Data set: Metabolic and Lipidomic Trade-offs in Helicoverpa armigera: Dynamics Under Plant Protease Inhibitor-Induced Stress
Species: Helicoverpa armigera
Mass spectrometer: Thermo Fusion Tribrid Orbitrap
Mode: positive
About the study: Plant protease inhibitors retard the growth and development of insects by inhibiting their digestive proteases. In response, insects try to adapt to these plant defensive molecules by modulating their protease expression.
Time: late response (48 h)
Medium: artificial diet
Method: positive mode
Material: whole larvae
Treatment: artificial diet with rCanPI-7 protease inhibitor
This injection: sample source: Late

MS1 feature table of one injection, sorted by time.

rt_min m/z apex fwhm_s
14.21 872.7388 6.7e5 5
14.21 666.6396 4.7e5 14
14.21 887.7107 4.5e5 7
14.21 939.7415 2.5e5 7
14.21 949.7867 2.4e5 11
14.21 809.6649 2.1e5 7
14.21 965.7394 2.0e5 7
14.21 724.6822 1.9e5 7
14.21 801.6845 1.3e5 14
14.21 935.7688 1.2e5 9
14.24 861.6953 1.4e6 7
14.24 740.6768 1.1e6 11
14.24 930.8127 1.1e6 18
14.24 797.6633 1.0e6 7
14.24 913.7261 4.0e5 12
14.24 972.8588 1.8e5 20
14.24 1056.2958 1.6e5 7
14.24 830.6648 1.3e5 7
14.24 223.2006 8.3e4 7
14.27 823.6793 1.4e6 7
14.27 920.7710 4.4e5 11
14.27 829.7084 3.2e5 7
14.27 223.1974 1.7e5 7
14.27 959.8452 1.5e5 16
14.27 555.3537 1.5e5 11
14.30 211.1835 3.2e5 14
14.30 211.1863 2.3e5 10
14.33 686.6124 7.5e5 14
14.33 970.7171 6.6e5 12
14.33 1034.8505 5.9e5 12
14.33 224.6925 5.1e5 12
14.33 211.4341 2.2e5 12
14.36 224.4415 1.2e6 17
14.36 870.7054 9.0e5 14
14.36 224.4451 5.8e5 12
14.39 880.7977 1.0e6 9
14.39 224.1946 9.3e5 12
14.42 958.7860 1.0e6 10
14.42 917.7005 7.0e5 14
14.42 960.8587 3.9e5 9
14.42 937.7994 3.4e5 14
14.42 217.6874 3.3e5 12
14.45 932.8275 1.4e6 10
14.45 922.7855 1.2e6 12
14.45 896.6889 1.2e6 12
14.45 969.7137 1.2e6 10
14.45 202.0777 1.0e6 12
14.45 888.8605 9.5e5 10
14.45 879.7437 8.1e5 12
14.45 911.7890 8.0e5 9
14.45 463.1464 7.9e5 14
14.45 889.8497 6.8e5 10
14.45 203.0855 4.9e5 9
14.45 754.6920 4.5e5 14
14.45 783.5729 3.9e5 7
14.45 934.8383 3.1e5 10
14.51 768.7077 1.5e6 9
14.51 910.7859 7.0e5 17
14.53 825.6945 1.3e6 9
14.56 694.6708 1.4e6 10
14.56 855.7445 8.2e5 15
14.59 218.4415 1.2e6 14
14.59 218.1944 1.2e6 15
14.59 881.7592 9.3e5 14
14.59 202.0774 8.4e5 7
14.59 865.1746 8.2e5 12
14.59 218.4448 7.4e5 14
14.59 934.7845 6.8e5 14
14.59 907.8459 4.4e5 14
14.62 224.6982 1.3e6 15
14.62 224.9452 9.5e5 12
14.62 906.8296 8.4e5 12
14.62 960.8014 8.2e5 15
14.62 890.8472 8.0e5 12
14.62 224.9487 7.2e5 14
14.62 891.8371 5.6e5 14
14.65 872.8625 6.6e5 9
14.65 866.1636 4.7e5 12
14.73 865.7257 1.1e6 7
14.73 972.8598 4.2e5 19
14.85 874.7074 1.4e6 15
14.85 937.8049 6.3e5 15
14.85 901.7373 6.0e5 13
14.85 225.4494 5.8e5 15
14.85 905.8153 5.4e5 8
14.87 218.9489 8.0e5 15
14.87 962.8171 6.4e5 19
14.87 212.1913 3.8e5 13
14.90 218.6984 1.4e6 15
14.90 218.9455 1.3e6 15
14.90 225.1985 9.8e5 15
14.90 929.8223 8.3e5 12
14.90 225.2021 7.5e5 15
14.90 948.8567 6.1e5 34
14.90 225.4527 5.5e5 15
14.90 203.0854 5.4e5 15
14.90 502.3164 5.0e5 20
14.90 212.1940 4.7e5 13
14.93 853.7266 1.3e6 17
14.93 936.8020 1.2e6 15
14.93 867.1629 1.0e6 15
14.93 883.5260 6.0e5 10
14.93 212.4422 2.2e5 13
14.99 810.7554 1.3e6 7
14.99 874.8651 8.8e5 13
14.99 1012.8652 8.3e5 12
14.99 485.2896 5.2e5 34
14.99 463.1467 3.9e5 20
15.01 940.8305 4.9e5 10
15.07 884.5502 8.5e5 24
15.07 869.1534 7.8e5 22
15.07 551.5035 6.1e5 12
15.07 870.1419 5.2e5 17
15.07 885.5670 4.9e5 19
15.10 219.2022 9.6e5 19
15.10 881.8150 8.1e5 15
15.10 225.7058 3.8e5 17
15.10 212.6952 3.7e5 19
15.13 219.1987 1.5e6 20
15.13 856.7461 1.2e6 31
15.13 219.4493 9.2e5 19
15.13 938.8170 8.5e5 24
15.13 219.4527 6.5e5 17
15.16 902.8686 1.1e6 12
15.16 225.9536 2.9e5 17
15.19 876.7224 9.4e5 24
15.19 877.8691 9.3e5 17
15.21 954.8483 9.2e5 15
15.21 225.7025 4.2e5 20
15.21 212.6979 3.4e5 10
15.24 850.8346 7.9e5 10
15.27 838.7856 1.5e6 13
15.27 876.7082 4.5e5 12
15.30 902.7632 1.3e6 17
15.30 850.7382 1.0e6 14
15.30 877.7393 8.4e5 10
15.30 857.7468 6.1e5 15
15.30 877.7250 5.0e5 12
15.30 895.7739 4.5e5 8
15.30 949.7443 4.3e5 21
15.30 884.8064 2.1e5 7
15.33 942.8478 1.5e6 12
15.38 905.7819 6.4e5 10
15.41 896.7736 4.9e5 19
15.41 219.7056 3.3e5 14
15.41 966.8490 3.1e5 12
15.41 579.5352 2.6e5 17
15.41 219.9533 2.4e5 12
15.41 226.4573 2.1e5 12
15.41 975.7599 1.8e5 14
15.41 219.9564 1.5e5 18
15.44 605.5502 6.6e5 14
15.44 226.2063 3.3e5 12
15.44 886.5875 3.1e5 12
15.44 855.8102 2.7e5 10
15.44 226.2098 2.6e5 14
15.44 1179.0262 2.6e5 10
15.44 969.8643 2.3e5 10
15.44 297.2422 2.2e5 14
15.47 878.7647 1.1e6 19
15.47 878.7474 4.5e5 15
15.47 219.7023 4.1e5 17
15.47 904.7638 3.5e5 19
15.47 1087.0006 3.0e5 14
15.50 886.8227 7.5e5 24
15.50 982.8818 5.0e5 18
15.50 977.7757 3.5e5 21
15.50 1042.9126 1.6e5 14
15.50 860.8063 1.4e5 12
15.52 936.8070 5.4e5 29
15.52 912.8381 2.3e5 12
15.52 1060.9851 1.8e5 14
15.55 951.7587 2.4e5 21
15.58 925.7630 1.5e5 24
15.58 858.7588 1.3e5 15
15.61 935.8032 1.1e6 23
15.61 923.8049 7.5e5 15
15.61 897.7903 5.9e5 9
15.61 904.7796 3.7e5 8
15.61 862.8234 2.9e5 18
15.61 913.8397 1.9e5 11
15.61 949.8199 1.8e5 11
15.61 869.7580 1.8e5 9
15.61 438.3790 1.7e5 134
15.61 921.7893 1.6e5 9
15.61 1101.0160 1.5e5 9
15.61 339.3449 1.4e5 128
15.61 526.4315 1.4e5 130
15.61 898.7357 1.4e5 9
15.61 856.8129 1.3e5 8
15.61 828.6842 1.2e5 31
15.61 482.4052 1.1e5 138
15.61 429.3728 1.1e5 15
15.61 842.6638 1.0e5 18
15.61 1019.7485 9.6e4 11
15.61 1005.9264 9.0e4 8
15.61 860.7721 8.9e4 17
15.61 540.4474 8.3e4 22
15.61 614.4842 7.3e4 15
15.61 340.3573 7.3e4 44
